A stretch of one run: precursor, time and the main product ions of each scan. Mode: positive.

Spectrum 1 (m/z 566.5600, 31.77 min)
128.0806 [12]; 135.1671 [15]; 136.1149 [12]; 180.0858 [18]; 197.2324 [16]; 260.1521 [13]; 265.2809 [24]; 266.3090 [28]
268.2935 [23]; 276.0289 [21]; 282.2744 [252]; 283.2934 [1000]; 284.2905 [843]; 299.3230 [50]; 397.1904 [31]; 438.4148 [10]
468.3295 [25]; 493.0074 [16]; 502.4497 [14]; 509.2782 [22]; 510.3750 [182]; 511.2345 [29]; 530.5203 [28]; 532.3117 [15]
548.5342 [33]; 549.5925 [51]

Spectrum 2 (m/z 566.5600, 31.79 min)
150.1113 [11]; 197.1595 [19]; 214.2111 [14]; 227.2059 [19]; 229.2871 [12]; 249.0526 [10]; 272.2679 [33]; 282.3507 [516]
283.2792 [753]; 284.3138 [1000]; 286.0498 [45]; 300.2203 [12]; 328.4029 [47]; 335.2365 [15]; 397.8881 [27]; 479.3095 [23]
509.3008 [22]; 510.3064 [103]; 528.5375 [30]; 544.0300 [12]; 548.7525 [17]

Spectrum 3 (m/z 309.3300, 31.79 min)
168.1059 [20]; 177.1112 [10]; 309.3292 [1000]

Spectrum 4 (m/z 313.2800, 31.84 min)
81.1117 [207]; 83.1057 [222]; 85.1145 [105]; 89.0648 [21]; 95.0892 [293]; 97.0821 [138]; 103.1334 [33]; 109.0831 [258]
111.0819 [71]; 117.0136 [18]; 123.0853 [192]; 125.1548 [82]; 135.1801 [11]; 137.0695 [152]; 139.0853 [45]; 151.0831 [66]
165.0952 [66]; 173.1585 [10]; 179.2149 [16]; 187.1284 [12]; 201.2002 [14]; 219.2643 [11]; 221.1905 [110]; 239.2033 [725]
240.0367 [17]; 257.2085 [1000]; 281.2395 [12]; 295.2808 [38]

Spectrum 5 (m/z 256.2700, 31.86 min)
97.0961 [87]; 102.1222 [663]; 121.1213 [155]; 135.0516 [462]; 142.1432 [56]; 158.1470 [232]; 163.0684 [47]; 171.2145 [147]
179.9245 [171]; 191.0901 [261]; 196.1167 [383]; 197.2304 [261]; 200.1962 [359]; 219.2233 [198]; 219.9404 [266]; 225.9727 [70]
238.1465 [1000]; 239.2155 [677]

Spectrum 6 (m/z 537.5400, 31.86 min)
97.1031 [40]; 149.0463 [175]; 150.0449 [59]; 167.0582 [46]; 244.2518 [38]; 245.3038 [55]; 254.2509 [90]; 256.2661 [406]
271.2770 [141]; 281.0541 [163]; 281.2976 [348]; 282.0548 [171]; 282.2819 [1000]; 299.0645 [282]; 299.3087 [712]; 300.0653 [358]
310.3135 [129]; 326.1080 [49]; 327.3411 [88]; 345.9767 [53]; 355.8875 [58]; 368.2348 [49]; 415.0425 [113]; 416.0407 [300]
434.3496 [45]; 476.2052 [50]; 491.7335 [50]; 504.1101 [85]

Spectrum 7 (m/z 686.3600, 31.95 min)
282.2744 [52]; 321.2059 [62]; 342.9725 [143]; 344.2548 [54]; 346.2109 [92]; 354.9811 [68]; 357.1127 [106]; 405.2247 [227]
429.1467 [117]; 430.2612 [112]; 431.1816 [343]; 459.3802 [70]; 468.2990 [52]; 506.4247 [89]; 541.5529 [62]; 545.4216 [110]
546.3074 [59]; 557.8514 [67]; 569.4772 [145]; 571.6485 [100]; 624.5941 [60]; 630.4524 [66]; 642.4757 [51]; 647.5156 [81]
650.5840 [336]; 651.4504 [101]; 668.3250 [236]; 669.6107 [1000]

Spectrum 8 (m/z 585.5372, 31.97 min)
201.2242 [182]; 219.2599 [91]; 220.0914 [134]; 293.3654 [98]; 299.9099 [87]; 301.3080 [109]; 311.2385 [36]; 319.2095 [85]
351.3130 [35]; 396.2448 [93]; 417.2643 [84]; 440.2808 [116]; 444.4245 [1000]; 445.2908 [242]; 496.4442 [89]; 525.3058 [64]
528.4108 [212]; 529.2504 [46]; 541.2974 [157]; 553.4131 [181]; 567.3602 [264]; 568.6431 [305]; 577.5841 [182]

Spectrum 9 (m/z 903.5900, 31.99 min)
338.1849 [43]; 340.3909 [101]; 471.4449 [73]; 534.6602 [94]; 551.2604 [91]; 603.6678 [299]; 604.6543 [633]; 621.9789 [777]
622.9694 [216]; 631.5304 [42]; 709.8630 [57]; 715.4579 [53]; 737.8408 [46]; 738.7676 [117]; 791.7572 [118]; 815.4275 [89]
828.7089 [98]; 841.7902 [66]; 846.4406 [77]; 847.5254 [71]; 862.8750 [187]; 867.6383 [80]; 868.5253 [108]; 873.5927 [75]
874.2816 [72]; 885.6788 [578]; 887.1138 [138]; 903.5962 [1000]

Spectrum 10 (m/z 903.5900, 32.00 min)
339.2923 [113]; 465.2985 [77]; 479.5251 [120]; 480.8999 [79]; 488.2710 [87]; 525.4163 [108]; 550.2698 [204]; 552.4462 [160]
585.4615 [332]; 591.3763 [96]; 601.7547 [126]; 603.7148 [225]; 604.7058 [311]; 621.4901 [1000]; 622.5798 [906]; 637.4167 [80]
697.5060 [170]; 708.9701 [77]; 710.1687 [91]; 773.7074 [70]; 784.0674 [81]; 797.3110 [100]; 815.3558 [84]; 847.3588 [81]
869.3652 [89]; 885.6555 [439]; 886.8336 [417]; 894.9625 [294]

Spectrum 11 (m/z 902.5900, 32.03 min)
207.0817 [144]; 386.3696 [182]; 415.2613 [429]; 430.3640 [185]; 461.3458 [151]; 480.3103 [77]; 511.3777 [53]; 527.9932 [128]
550.3798 [287]; 565.2645 [161]; 603.6404 [1000]; 604.7308 [96]; 621.4185 [663]; 684.2432 [127]; 685.6677 [236]; 699.5347 [65]
768.7474 [257]; 832.1476 [486]; 846.4432 [203]; 869.4886 [90]; 872.5138 [649]; 884.4302 [140]; 885.8511 [183]

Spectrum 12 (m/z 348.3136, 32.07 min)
99.9692 [1000]; 185.1986 [910]; 210.0566 [905]; 227.8774 [911]; 234.8895 [907]; 237.9554 [825]; 299.0525 [870]

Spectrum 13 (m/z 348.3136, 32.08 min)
89.1161 [186]; 90.0395 [71]; 110.0713 [38]; 127.1410 [35]; 133.1015 [89]; 134.1495 [47]; 151.0952 [677]; 152.1696 [220]
161.1981 [60]; 178.1662 [94]; 210.1932 [77]; 225.1948 [53]; 231.2651 [37]; 245.1625 [67]; 250.2851 [131]; 259.2181 [37]
266.3271 [40]; 271.1632 [86]; 285.1696 [34]; 286.3216 [401]; 288.3254 [98]; 292.3576 [126]; 299.3590 [94]; 304.1940 [172]
330.3497 [303]; 331.3245 [1000]; 337.7443 [85]; 339.7488 [71]

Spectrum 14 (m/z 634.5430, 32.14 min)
141.9829 [149]; 157.8293 [131]; 197.1085 [163]; 226.9061 [160]; 239.0954 [162]; 247.2087 [175]; 283.0250 [133]; 308.7104 [174]
360.9881 [187]; 416.1147 [143]; 416.1819 [1000]; 418.9635 [165]; 545.1809 [187]

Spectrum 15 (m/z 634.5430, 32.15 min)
211.2437 [102]; 217.2717 [107]; 293.8254 [124]; 335.2483 [196]; 350.7775 [197]; 353.3209 [181]; 396.0923 [132]; 397.4067 [100]
416.1154 [481]; 417.2618 [178]; 449.4003 [100]; 451.4761 [101]; 491.4117 [254]; 494.0366 [361]; 494.7495 [111]; 517.4870 [145]
574.5125 [135]; 575.5378 [175]; 577.3867 [103]; 578.4171 [165]; 579.2520 [265]; 592.4319 [162]; 599.3174 [276]; 604.9581 [123]
612.9152 [133]; 616.3237 [376]; 617.4853 [1000]; 618.2229 [256]

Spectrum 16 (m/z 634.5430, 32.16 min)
201.1041 [66]; 282.3080 [59]; 298.2351 [57]; 321.2686 [55]; 337.2721 [57]; 352.2806 [80]; 353.2824 [149]; 390.6530 [94]
407.2367 [78]; 416.2566 [315]; 417.3403 [104]; 465.2557 [56]; 477.0945 [88]; 493.4670 [210]; 522.4118 [88]; 560.8962 [80]
574.3940 [166]; 578.2361 [108]; 579.4061 [218]; 592.2840 [90]; 599.5891 [71]; 603.1666 [72]; 604.1011 [169]; 616.4605 [544]
617.4319 [1000]; 618.4736 [77]; 619.2010 [66]; 623.6031 [121]

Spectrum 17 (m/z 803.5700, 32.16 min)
115.9679 [313]; 121.0294 [911]; 122.9775 [305]; 149.9731 [229]; 166.2020 [259]; 219.1769 [1000]; 220.1785 [546]; 239.2966 [249]
276.7619 [320]; 291.1226 [266]; 399.1003 [302]; 627.8633 [327]; 661.7026 [312]

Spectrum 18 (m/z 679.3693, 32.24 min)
183.9374 [69]; 217.0837 [63]; 255.1327 [49]; 288.3387 [47]; 291.2437 [57]; 312.2569 [49]; 321.2482 [63]; 366.2249 [104]
367.0732 [49]; 398.2312 [1000]; 405.3045 [49]; 407.3790 [63]; 423.2826 [46]; 433.1688 [83]; 444.2030 [81]; 472.2361 [56]
489.5162 [49]; 539.2266 [63]; 605.7307 [57]; 619.5930 [163]; 623.3974 [84]; 633.2767 [85]; 635.4766 [50]; 642.8799 [113]
648.9324 [63]; 661.3855 [495]; 662.3517 [402]; 671.0778 [130]

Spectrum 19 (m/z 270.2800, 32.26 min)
88.1220 [46]; 131.1147 [49]; 142.1612 [53]; 143.1122 [120]; 149.1841 [190]; 151.1794 [117]; 152.0611 [46]; 159.2053 [61]
169.1934 [58]; 170.1815 [50]; 171.1614 [107]; 172.1935 [72]; 179.8575 [57]; 184.1499 [119]; 194.1505 [49]; 211.2052 [43]
213.9433 [231]; 215.0985 [46]; 224.1750 [114]; 227.1644 [44]; 228.2371 [313]; 233.2008 [76]; 236.1870 [54]; 238.2992 [165]
240.2416 [213]; 242.1595 [136]; 252.3069 [1000]; 253.2579 [303]

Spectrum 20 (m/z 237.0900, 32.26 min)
116.9690 [1000]; 134.9797 [129]; 152.9904 [38]; 159.0163 [11]; 195.0378 [840]

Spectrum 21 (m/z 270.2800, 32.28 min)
116.1334 [25]; 124.1202 [35]; 144.9617 [16]; 150.1061 [29]; 152.0610 [16]; 157.0988 [11]; 158.1237 [1000]; 169.0843 [19]
171.0911 [17]; 172.2215 [34]; 172.9497 [12]; 184.2293 [12]; 196.0753 [15]; 206.1404 [45]; 210.2163 [15]; 214.2353 [29]
215.2092 [32]; 217.1764 [15]; 224.1887 [57]; 228.1835 [17]; 233.1639 [14]; 234.2512 [35]; 238.2201 [43]; 242.2162 [38]
250.2229 [12]; 252.2342 [302]; 253.1860 [137]; 253.9647 [18]

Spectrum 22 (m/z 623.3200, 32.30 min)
215.2634 [40]; 216.1882 [34]; 241.1923 [56]; 243.1656 [32]; 271.2228 [56]; 272.2262 [65]; 273.1530 [37]; 279.0633 [33]
280.1335 [36]; 335.0958 [46]; 336.1201 [118]; 337.2125 [79]; 361.1498 [74]; 378.1451 [36]; 417.1340 [447]; 433.1843 [178]
434.1558 [237]; 435.1599 [142]; 453.1032 [28]; 454.0398 [26]; 455.2289 [32]; 509.4018 [34]; 510.2007 [186]; 511.1870 [333]
566.2357 [371]; 567.2510 [1000]; 568.2455 [31]; 605.3375 [45]

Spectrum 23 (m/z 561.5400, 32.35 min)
134.1588 [53]; 153.1352 [52]; 182.1808 [53]; 245.2533 [93]; 263.2379 [238]; 280.2903 [1000]; 281.1412 [50]; 283.2885 [50]
365.4200 [52]; 368.2910 [51]; 371.3518 [56]; 390.3385 [52]; 431.4335 [54]; 484.4985 [56]; 497.7763 [54]; 501.4852 [258]
503.6031 [75]; 506.3151 [89]; 513.3274 [64]; 517.5708 [82]; 518.4958 [54]; 526.5214 [58]; 529.3943 [94]; 532.4799 [50]
534.4518 [60]; 543.5017 [448]; 544.6309 [388]; 545.5500 [78]

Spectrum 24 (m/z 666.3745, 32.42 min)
213.1665 [11]; 215.1448 [25]; 223.0542 [26]; 241.1973 [11]; 243.1778 [11]; 271.2080 [67]; 279.1169 [86]; 335.1801 [125]
433.1573 [43]; 453.1272 [63]; 509.1894 [373]; 565.2527 [162]; 621.3155 [1000]

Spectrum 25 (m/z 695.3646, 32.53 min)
294.1371 [148]; 311.2942 [538]; 337.3120 [174]; 338.7856 [168]; 357.7152 [236]; 369.1904 [166]; 380.6711 [212]; 413.2680 [315]
424.4482 [203]; 435.6696 [253]; 489.2692 [224]; 507.4440 [224]; 590.4599 [170]; 601.7084 [239]; 609.5472 [242]; 610.3839 [181]
621.5190 [268]; 622.4512 [536]; 635.4198 [184]; 637.5264 [792]; 639.4527 [422]; 658.1400 [381]; 659.3336 [155]; 660.3861 [181]
663.4584 [260]; 677.4803 [1000]; 678.4641 [360]; 686.7048 [301]

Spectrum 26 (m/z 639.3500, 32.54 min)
91.0554 [15]; 147.1181 [78]; 148.1213 [35]; 234.1297 [11]; 239.0495 [42]; 240.0482 [16]; 325.9865 [12]; 331.1340 [43]
337.0264 [175]; 338.0299 [205]; 339.0319 [139]; 359.2657 [14]; 377.0908 [14]; 393.0896 [176]; 394.0928 [305]; 395.0949 [244]
433.1588 [14]; 469.1190 [15]; 470.1243 [72]; 471.1283 [83]; 492.8434 [15]; 525.1841 [38]; 526.1878 [231]; 527.1902 [547]
582.2497 [192]; 583.2535 [1000]; 594.8050 [11]

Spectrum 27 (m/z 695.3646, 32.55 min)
311.2145 [377]; 325.1819 [289]; 409.0696 [135]; 417.1921 [175]; 439.3409 [173]; 505.3302 [352]; 507.4935 [330]; 509.1054 [201]
510.4298 [136]; 538.2394 [227]; 554.7684 [192]; 603.3083 [130]; 604.4446 [142]; 609.5511 [126]; 610.3920 [142]; 621.3163 [435]
622.6026 [543]; 635.4607 [141]; 637.6031 [699]; 639.1935 [899]; 643.6866 [204]; 660.1854 [1000]; 664.3373 [153]; 665.1995 [202]
675.3754 [131]; 677.3905 [485]; 678.4045 [949]; 687.0540 [123]

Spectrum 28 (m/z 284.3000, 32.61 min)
114.0406 [30]; 128.0981 [22]; 129.0577 [43]; 136.1285 [23]; 142.1467 [28]; 143.0835 [25]; 144.1317 [20]; 149.1475 [32]
150.0795 [34]; 151.1844 [22]; 152.1605 [23]; 156.1504 [20]; 157.1956 [30]; 164.1910 [34]; 165.1536 [23]; 166.2158 [23]
171.1719 [22]; 178.2281 [33]; 184.2126 [33]; 199.2442 [39]; 213.2383 [30]; 214.2114 [23]; 227.2384 [36]; 247.3032 [71]
248.2515 [579]; 249.2722 [375]; 266.2826 [1000]; 267.2538 [688]

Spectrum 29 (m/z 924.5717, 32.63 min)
387.3464 [126]; 436.3271 [230]; 452.3903 [183]; 586.6785 [59]; 593.5402 [168]; 617.3010 [166]; 643.4580 [1000]; 648.6478 [75]
684.2649 [182]; 696.0062 [194]; 708.4397 [428]; 762.0602 [122]; 769.5806 [107]; 774.5817 [154]; 813.8705 [97]; 826.3584 [214]
838.6001 [217]; 867.1030 [312]; 882.1121 [137]; 882.7638 [514]; 889.5188 [116]; 890.7211 [118]; 895.3793 [138]; 906.6792 [605]

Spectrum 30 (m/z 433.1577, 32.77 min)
147.1506 [14]; 159.0594 [27]; 180.9986 [11]; 187.0050 [11]; 215.1100 [105]; 223.0740 [103]; 226.9653 [40]; 244.9273 [99]
271.1321 [73]; 279.0770 [293]; 313.2864 [27]; 319.0171 [23]; 320.9636 [382]; 321.9710 [29]; 322.8950 [64]; 335.1602 [505]
361.3520 [14]; 369.2935 [10]; 375.7029 [16]; 377.0694 [1000]; 378.1951 [49]; 415.4327 [64]; 416.3016 [21]

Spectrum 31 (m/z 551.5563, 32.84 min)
203.2119 [55]; 226.0785 [55]; 245.1859 [70]; 267.3066 [155]; 268.0891 [82]; 270.3267 [850]; 282.2623 [1000]; 282.9488 [128]
339.3779 [61]; 377.4635 [57]; 433.2228 [56]; 435.4436 [80]; 437.6506 [93]; 448.4087 [128]; 451.4420 [54]; 466.4292 [70]
479.5744 [185]; 491.5027 [154]; 492.1704 [56]; 493.2982 [302]; 495.4364 [279]; 506.5150 [200]; 507.7891 [55]; 515.3578 [74]
519.5071 [55]; 533.5076 [819]; 534.4392 [301]; 542.2847 [160]

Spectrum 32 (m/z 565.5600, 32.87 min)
215.2252 [35]; 247.1936 [19]; 248.1947 [15]; 265.2517 [41]; 266.1345 [33]; 267.2503 [29]; 271.3023 [54]; 279.1587 [33]
281.3016 [35]; 282.2524 [1000]; 283.2529 [931]; 284.2637 [834]; 285.1712 [19]; 299.3133 [11]; 309.3024 [55]; 335.0935 [105]
377.2250 [15]; 453.1724 [52]; 503.5531 [16]; 509.2183 [508]; 529.2419 [22]; 547.7319 [43]

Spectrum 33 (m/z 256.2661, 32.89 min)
74.0870 [72]; 88.0681 [1000]; 97.1061 [65]; 99.9678 [99]; 102.1330 [413]; 122.0579 [80]; 135.0898 [102]; 138.0130 [92]
140.1623 [71]; 142.0785 [135]; 176.0450 [81]; 183.0916 [131]; 185.1049 [81]; 194.0730 [65]; 195.1980 [105]; 196.1804 [209]
198.1979 [86]; 200.1822 [290]; 206.1806 [99]; 212.1687 [311]; 213.1428 [93]; 214.2071 [134]; 219.1419 [211]; 221.1927 [236]
224.1796 [140]; 228.1654 [295]; 238.2018 [648]; 239.1365 [360]

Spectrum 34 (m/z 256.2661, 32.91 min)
86.0677 [76]; 95.0518 [108]; 100.0131 [56]; 114.0678 [50]; 115.1323 [45]; 127.1220 [75]; 130.0457 [214]; 135.1054 [76]
139.0845 [63]; 142.0702 [95]; 144.1093 [323]; 152.0643 [48]; 158.1252 [130]; 172.0901 [169]; 181.1642 [92]; 184.0077 [69]
191.1681 [69]; 197.1609 [67]; 199.1750 [120]; 200.1732 [86]; 214.0589 [85]; 219.1453 [51]; 224.2230 [154]; 226.1488 [88]
228.2420 [461]; 229.2594 [57]; 238.2042 [1000]; 239.1204 [148]

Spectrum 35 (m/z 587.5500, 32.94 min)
97.9827 [43]; 101.0116 [39]; 102.0551 [35]; 146.9512 [41]; 152.0078 [79]; 219.1751 [65]; 282.2798 [69]; 348.8823 [46]
353.2092 [43]; 370.1773 [78]; 431.1025 [58]; 486.8443 [38]; 587.5541 [1000]

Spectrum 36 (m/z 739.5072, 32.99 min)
170.0421 [18]; 203.2101 [11]; 219.1510 [308]; 220.1081 [12]; 303.1553 [151]; 304.2038 [11]; 311.3637 [25]; 388.3665 [17]
521.3427 [1000]; 522.4182 [67]; 721.5507 [79]; 731.6077 [13]; 739.5042 [339]

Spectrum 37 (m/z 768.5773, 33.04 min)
142.8279 [25]; 150.9023 [26]; 184.0747 [76]; 222.7889 [28]; 296.2951 [29]; 311.2961 [82]; 319.1121 [204]; 375.1748 [1000]
431.2380 [107]; 536.9959 [30]; 540.9323 [30]; 686.6679 [30]

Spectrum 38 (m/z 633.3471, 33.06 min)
147.9293 [112]; 164.0078 [340]; 176.8154 [86]; 182.1042 [88]; 195.9177 [79]; 196.0342 [1000]; 197.0392 [125]; 216.7901 [110]
219.1766 [373]; 220.1780 [145]; 241.1581 [209]; 242.1650 [90]; 270.1836 [260]; 271.1866 [221]; 298.8802 [83]; 343.6678 [106]
379.1645 [97]; 382.1760 [575]; 383.1797 [440]; 414.2025 [463]; 415.2082 [325]; 478.9592 [90]; 534.5621 [92]; 608.2936 [93]

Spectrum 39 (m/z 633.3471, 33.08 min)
164.0649 [17]; 195.9928 [80]; 197.0631 [25]; 241.1346 [52]; 270.2325 [42]; 382.2242 [249]; 383.1940 [128]; 414.1935 [272]
415.2881 [162]; 416.3844 [25]; 433.2698 [53]; 457.1811 [17]; 491.1544 [1000]; 505.2975 [25]; 517.4631 [52]; 546.9304 [17]
561.2905 [21]; 562.5379 [17]; 573.5593 [17]; 575.2869 [41]; 577.1494 [43]; 597.5881 [24]; 614.4891 [59]; 615.4034 [132]
616.5217 [67]; 617.7584 [32]; 624.5978 [17]; 625.2929 [20]

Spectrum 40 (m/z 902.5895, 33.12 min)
138.8482 [334]; 145.9940 [328]; 262.9939 [350]; 282.2738 [425]; 320.8331 [409]; 415.1503 [476]; 524.3823 [379]; 531.1179 [521]
550.1592 [1000]; 733.2358 [451]; 780.4022 [375]

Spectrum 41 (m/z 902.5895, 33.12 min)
243.1669 [45]; 399.1326 [59]; 414.2582 [52]; 415.2125 [294]; 470.1658 [58]; 488.2427 [95]; 494.7691 [55]; 550.2289 [1000]
551.2107 [279]; 568.5564 [95]; 601.4473 [53]; 603.9042 [40]; 621.4601 [831]; 634.4343 [90]; 689.5295 [48]; 696.1190 [47]
783.2051 [134]; 784.2954 [54]; 790.4198 [70]; 842.5122 [124]; 844.3035 [48]; 846.3707 [284]; 866.6384 [61]; 871.7194 [104]
872.4553 [282]; 873.3425 [82]; 884.7162 [137]; 885.8381 [115]

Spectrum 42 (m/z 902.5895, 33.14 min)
219.1166 [26]; 279.0924 [25]; 295.1216 [51]; 382.4293 [39]; 414.3172 [61]; 415.1401 [87]; 416.1007 [26]; 448.2458 [21]
470.1505 [24]; 472.0355 [36]; 486.1061 [61]; 550.1525 [1000]; 551.1471 [137]; 558.3490 [30]; 576.2684 [46]; 603.6530 [262]
605.7457 [26]; 621.4962 [243]; 691.3553 [37]; 696.3792 [48]; 758.8907 [37]; 821.7299 [39]; 831.5144 [74]; 846.4330 [242]
847.3074 [112]; 872.3965 [127]; 884.6974 [55]; 885.4290 [146]

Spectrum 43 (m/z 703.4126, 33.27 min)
133.0871 [77]; 135.0811 [37]; 184.0748 [1000]; 191.1441 [289]; 240.0725 [29]; 241.0647 [30]; 304.9377 [29]; 311.2966 [241]
374.2717 [27]; 401.2168 [55]; 402.2144 [88]; 403.2208 [111]; 464.9602 [27]

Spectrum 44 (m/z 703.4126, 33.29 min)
184.1399 [145]; 191.1644 [87]; 282.3042 [29]; 311.2651 [166]; 312.3501 [18]; 339.7726 [20]; 401.2558 [111]; 402.2782 [80]
403.1868 [137]; 422.0638 [22]; 447.3279 [20]; 485.1838 [54]; 494.0807 [19]; 513.3224 [18]; 544.3725 [88]; 561.7269 [17]
574.3499 [60]; 591.2656 [21]; 600.3533 [62]; 619.9364 [28]; 629.2827 [21]; 630.3575 [229]; 647.4393 [134]; 648.3937 [19]
675.1226 [17]; 684.9839 [37]; 686.3617 [1000]; 695.0884 [209]

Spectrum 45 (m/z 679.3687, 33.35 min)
177.1127 [98]; 208.1730 [77]; 263.2584 [90]; 357.1953 [77]; 361.2397 [72]; 396.7830 [129]; 398.2416 [1000]; 463.1122 [177]
486.5201 [60]; 491.6527 [116]; 497.2429 [70]; 526.3574 [70]; 561.2639 [139]; 619.4590 [128]; 621.5016 [87]; 622.6442 [108]
623.4064 [359]; 630.4750 [128]; 642.3545 [181]; 647.8060 [103]; 648.7271 [104]; 659.3638 [68]; 661.4743 [520]; 662.6220 [154]
666.5547 [85]; 669.9560 [194]; 671.3214 [82]; 673.7565 [153]

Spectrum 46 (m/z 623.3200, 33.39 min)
147.1180 [19]; 148.1218 [10]; 190.1696 [8]; 239.0479 [6]; 244.9993 [13]; 295.1100 [9]; 296.1150 [8]; 297.1155 [6]
377.0949 [11]; 378.0999 [18]; 379.1022 [7]; 433.1581 [79]; 434.1606 [168]; 435.1633 [100]; 510.1869 [6]; 566.2570 [6]
567.2678 [8]; 623.3221 [1000]

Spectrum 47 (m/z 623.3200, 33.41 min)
215.0698 [27]; 241.0969 [48]; 242.1446 [39]; 271.1460 [65]; 272.2202 [67]; 273.1305 [46]; 279.1460 [35]; 335.2444 [40]
336.2349 [69]; 337.1552 [72]; 352.1802 [29]; 353.2816 [22]; 361.0687 [66]; 377.1096 [23]; 378.1683 [33]; 417.1216 [509]
433.1607 [122]; 434.1326 [243]; 435.1693 [147]; 454.1047 [22]; 455.0999 [42]; 508.9552 [30]; 510.2157 [206]; 511.2777 [299]
565.4165 [27]; 566.2986 [363]; 567.2709 [1000]; 605.4380 [48]

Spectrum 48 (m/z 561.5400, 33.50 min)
263.2289 [210]; 280.1876 [1000]; 280.9702 [191]; 282.2856 [329]; 302.1638 [95]; 309.1558 [76]; 400.0189 [75]; 403.3636 [129]
417.2089 [103]; 418.3503 [136]; 421.2919 [145]; 447.5303 [95]; 454.1108 [194]; 457.4886 [749]; 458.4618 [323]; 459.3923 [123]
490.5128 [134]; 494.6737 [90]; 502.6656 [76]; 505.1704 [160]; 512.1148 [117]; 526.5173 [384]; 527.3414 [120]; 529.5164 [77]
531.1890 [398]; 543.5470 [727]; 544.4519 [583]; 552.6960 [118]

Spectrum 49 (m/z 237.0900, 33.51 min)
116.9691 [1000]; 134.9798 [124]; 152.9906 [36]; 195.0380 [679]

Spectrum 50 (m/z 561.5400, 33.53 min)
195.1246 [155]; 245.1415 [152]; 251.1786 [86]; 280.2827 [712]; 282.3366 [257]; 339.3357 [91]; 341.2218 [104]; 416.2816 [115]
423.5086 [92]; 444.5146 [100]; 449.4372 [90]; 451.4290 [101]; 457.4405 [726]; 458.5531 [110]; 487.3800 [166]; 501.3993 [233]
502.3584 [139]; 503.3951 [167]; 516.5659 [216]; 517.3726 [139]; 518.2476 [103]; 526.4322 [238]; 531.6515 [321]; 543.4680 [599]
544.5417 [1000]; 550.0855 [136]; 551.4750 [241]; 553.3192 [140]

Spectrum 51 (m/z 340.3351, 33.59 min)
76.0916 [115]; 81.1144 [212]; 96.9424 [121]; 102.1180 [241]; 109.1175 [140]; 111.1206 [174]; 165.1685 [246]; 171.1752 [135]
186.0154 [111]; 199.9813 [110]; 212.1870 [122]; 228.2009 [344]; 250.1349 [365]; 251.1570 [155]; 265.1859 [872]; 266.2470 [140]
267.2534 [408]; 268.2115 [489]; 269.2298 [420]; 284.1859 [109]; 285.3519 [479]; 298.3597 [167]; 299.2938 [160]; 304.3486 [361]
308.1833 [142]; 322.3148 [1000]; 323.2685 [915]; 330.7271 [198]

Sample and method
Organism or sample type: Mus musculus
Mass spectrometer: LTQ Orbitrap Velos
Preparation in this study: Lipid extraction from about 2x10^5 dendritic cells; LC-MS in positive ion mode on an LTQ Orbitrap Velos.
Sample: time: 24 h; material: dendritic cells; method: lipidomics, positive mode, LTQ Orbitrap Velos; treatment: mock inoculum
Study: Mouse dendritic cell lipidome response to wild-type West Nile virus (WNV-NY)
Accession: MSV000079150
